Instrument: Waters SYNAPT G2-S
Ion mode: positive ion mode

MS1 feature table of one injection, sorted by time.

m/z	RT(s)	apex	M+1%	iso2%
551.622	1070	9.8e2	-	-
538.155	1090	1.5e3	-	-
1058.277	1090	1.5e3	48	-
285.330	1090	9.3e2	-	-
688.187	1099	1.3e3	-	-
761.207	1105	3.6e3	-	-
909.243	1105	2.5e3	-	-
687.190	1106	2.9e3	-	-
836.224	1109	1.4e3	-	-
1057.285	1116	1.7e3	-	-
613.173	1119	1.7e3	27	-
1057.263	1122	9.3e2	-	-
536.156	1122	3.2e3	-	-
947.270	1124	1.0e3	69	63
984.259	1131	1.3e3	-	-
503.100	1133	9.0e2	52	-
612.173	1133	3.5e3	-	-
537.157	1142	1.8e3	-	-
241.268	1143	1.2e3	-	-
611.175	1144	4.6e3	-	-
910.246	1144	1.1e3	-	-
516.534	1147	9.6e2	-	-
402.403	1147	9.3e2	-	-
688.188	1167	1.1e3	29	-
1130.286	1167	1.1e3	-	-
241.268	1171	1.1e3	-	-
984.265	1173	1.0e3	-	-
335.336	1173	9.4e2	-	-
285.330	1174	1.1e3	-	-
752.223	1174	1.6e3	-	-
240.229	1174	1.2e3	-	-
873.251	1176	1.1e3	-	-
874.256	1176	1.1e3	79	25
947.264	1176	9.4e2	-	-
538.155	1185	9.4e2	29	-
285.330	1186	8.8e2	-	-
982.267	1188	1.9e3	-	-
980.268	1194	1.8e3	-	-
752.224	1199	1.8e3	-	-
909.250	1209	1.2e3	-	-
983.260	1209	1.4e3	-	-
538.155	1209	1.1e3	-	-
258.275	1210	1.4e3	-	-
128.117	1210	9.8e2	-	-
551.622	1210	9.0e2	-	-
1056.277	1225	2.1e3	47	44
1131.294	1225	1.3e3	-	-
836.223	1226	1.2e3	-	-
984.257	1226	9.2e2	50	-
241.266	1226	1.0e3	-	-
285.330	1226	1.0e3	-	-
613.172	1226	1.2e3	-	-
1128.296	1236	1.8e3	-	-
1129.296	1236	1.8e3	-	-
1130.296	1238	2.0e3	-	-
762.206	1239	1.3e3	-	-
1058.279	1239	1.3e3	-	-
1058.274	1252	9.8e2	-	-
230.244	1252	9.6e2	-	-
1056.278	1252	2.6e3	-	-
1131.292	1252	1.2e3	-	-
910.242	1252	9.3e2	-	-
115.956	1259	2.1e3	-	-
762.211	1263	9.2e2	-	-
983.259	1265	1.8e3	-	-
1057.277	1265	1.9e3	-	-
1131.296	1265	1.1e3	-	-
388.387	1265	9.6e2	-	-
613.173	1269	1.0e3	-	-
984.258	1273	9.3e2	-	-
1132.292	1278	1.1e3	-	-
873.251	1282	9.3e2	65	36
984.260	1288	1.0e3	-	-
835.225	1288	2.0e3	-	-
306.304	1289	1.0e3	-	-
285.330	1289	1.0e3	-	-
688.191	1289	1.0e3	34	-
983.261	1291	1.8e3	-	-
256.961	1291	9.3e2	-	-
1058.278	1292	1.1e3	-	-
140.000	1302	1.7e3	-	-
281.046	1302	8.8e2	-	-
570.588	1302	1.0e3	-	-
74.930	1305	1.0e3	-	-
551.623	1319	8.9e2	20	-
1128.286	1320	1.2e3	-	-
908.243	1325	3.2e3	-	-
230.244	1327	1.1e3	-	-
909.243	1329	2.0e3	-	-
752.228	1332	1.1e3	-	-
1128.296	1345	1.8e3	-	-
984.258	1345	1.1e3	-	-
910.241	1346	1.1e3	-	-
947.264	1348	9.9e2	76	48
1057.280	1355	1.7e3	-	-
1129.307	1356	1.3e3	-	-
910.246	1358	8.9e2	-	-
835.225	1365	2.0e3	-	-
285.331	1366	1.1e3	-	-
910.234	1367	9.0e2	-	-
1131.296	1371	1.3e3	-	-
1058.275	1371	9.5e2	-	-
910.248	1391	9.8e2	-	-
983.267	1394	1.3e3	-	-
910.240	1407	1.2e3	-	-
613.173	1408	9.3e2	-	-
1055.279	1408	2.7e3	-	-
762.207	1408	1.3e3	-	-
761.201	1415	1.6e3	-	-
1057.263	1419	9.3e2	-	-
688.188	1424	9.2e2	-	-
1129.303	1432	1.3e3	-	-
984.261	1432	1.2e3	-	-
613.172	1435	9.7e2	-	-
1057.284	1471	1.1e3	-	-
388.387	1473	9.4e2	-	-
